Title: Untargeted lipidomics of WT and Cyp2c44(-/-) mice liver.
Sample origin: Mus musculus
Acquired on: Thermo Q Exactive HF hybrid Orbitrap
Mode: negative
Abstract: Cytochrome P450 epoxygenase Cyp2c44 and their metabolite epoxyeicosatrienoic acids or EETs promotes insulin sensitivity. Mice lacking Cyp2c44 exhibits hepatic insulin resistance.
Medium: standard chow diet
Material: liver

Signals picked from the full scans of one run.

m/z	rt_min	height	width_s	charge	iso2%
395.3169	6.17	3.5e5	9	-	-
501.3440	6.17	3.2e5	6	-	-
449.3643	6.19	1.3e6	5	-	-
594.3782	6.19	7.9e5	5	-	-
636.3884	6.19	5.7e5	5	-	-
732.4462	6.19	5.5e5	5	-	-
888.5256	6.19	3.9e5	14	1	-
395.2807	6.19	2.7e5	9	-	-
644.3576	6.19	2.4e5	5	-	-
965.5248	6.19	2.2e5	6	-	-
912.5278	6.19	1.9e5	6	-	-
632.3571	6.21	6.5e5	9	-	-
357.2656	6.21	5.6e5	4	-	-
360.2685	6.21	4.2e5	5	-	-
742.4306	6.21	3.6e5	11	-	-
437.2683	6.21	3.6e5	5	-	-
922.5322	6.21	3.1e5	15	-	-
227.2020	6.21	2.8e5	6	-	-
325.2760	6.21	2.4e5	5	-	-
899.5504	6.21	2.2e5	12	1	-
906.5418	6.21	1.8e5	7	-	-
614.3457	6.21	1.4e5	5	-	-
231.1240	6.21	1.3e5	7	-	-
313.2758	6.23	1.0e6	7	1	-
664.4016	6.23	9.8e5	6	-	-
352.2864	6.23	7.2e5	6	-	-
370.2965	6.23	3.1e5	6	-	-
1013.5089	6.23	1.6e5	9	-	-
540.3301	6.23	1.2e5	5	-	-
416.3178	6.25	1.2e6	6	1	-
890.5417	6.25	1.2e6	6	1	-
724.4775	6.25	8.0e5	5	1	-
852.5611	6.25	3.8e5	7	1	-
610.3722	6.25	3.1e5	5	-	-
754.4524	6.27	6.9e5	5	-	-
383.3546	6.27	5.1e5	11	-	-
670.3951	6.27	4.5e5	5	-	-
1003.6745	6.28	7.8e5	5	-	-
788.5091	6.28	5.4e5	5	-	-
558.3340	6.30	1.3e6	6	1	38
594.3412	6.30	5.0e5	4	-	-
1159.7129	6.30	2.4e5	4	-	-
453.2864	6.32	5.7e5	6	-	-
469.3530	6.32	4.4e5	9	-	-
576.3299	6.32	4.3e5	6	-	-
299.2239	6.32	4.1e5	8	-	-
632.4760	6.32	3.7e5	4	-	-
711.5052	6.32	2.2e5	24	-	-
834.4841	6.32	2.1e5	9	-	-
511.4007	6.34	9.7e5	8	1	-
810.4941	6.34	9.7e5	7	1	-
301.9273	6.34	8.0e5	4	-	-
304.5483	6.34	7.8e5	4	-	-
631.4738	6.34	5.5e5	4	-	-
299.2598	6.34	5.2e5	6	-	-
654.3778	6.34	4.9e5	4	-	-
515.3225	6.34	4.1e5	6	-	-
622.3738	6.34	3.6e5	9	-	-
758.4609	6.34	3.3e5	6	-	-
869.5026	6.34	2.7e5	6	-	-
712.4416	6.34	2.0e5	10	-	-
512.4408	6.34	1.8e5	11	-	-
311.2599	6.34	1.8e5	8	-	-
609.5084	6.34	1.6e5	7	-	-
271.1917	6.34	1.5e5	15	-	-
463.3800	6.36	1.3e6	5	1	-
583.4576	6.36	7.4e5	9	-	-
802.4880	6.36	5.3e5	7	1	-
429.2862	6.36	4.8e5	6	-	-
526.4201	6.36	4.2e5	8	-	-
672.3884	6.36	3.3e5	3	-	-
441.3962	6.36	3.1e5	8	-	-
612.4925	6.36	2.2e5	7	-	-
873.5355	6.36	2.1e5	9	-	-
726.4572	6.36	2.1e5	7	-	-
285.2440	6.36	2.0e5	9	-	-
707.5465	6.36	2.0e5	8	-	-
809.4814	6.36	2.0e5	9	-	-
451.3060	6.36	2.0e5	6	-	-
663.5197	6.36	1.9e5	8	-	-
569.4776	6.36	1.8e5	10	-	-
341.1609	6.36	1.6e5	8	-	-
381.3015	6.36	1.5e5	15	-	-
582.3410	6.38	9.3e5	6	-	-
496.4095	6.38	8.3e5	8	-	-
353.1435	6.38	4.9e5	7	-	-
946.5307	6.38	3.8e5	8	-	-
850.5462	6.38	3.4e5	7	-	-
525.3820	6.38	1.6e5	7	-	-
301.1666	6.38	1.5e5	16	-	-
397.2964	6.38	1.3e5	7	-	-
633.4882	6.40	8.6e5	3	-	-
590.3463	6.40	3.7e5	6	-	-
471.3336	6.40	3.1e5	5	-	-
548.3359	6.40	2.1e5	5	-	-
648.3880	6.40	1.8e5	5	-	-
375.2551	6.41	5.8e5	6	-	-
548.2977	6.43	1.0e6	10	1	-
477.7048	6.43	9.5e5	6	-	-
482.9365	6.43	9.0e5	6	-	-
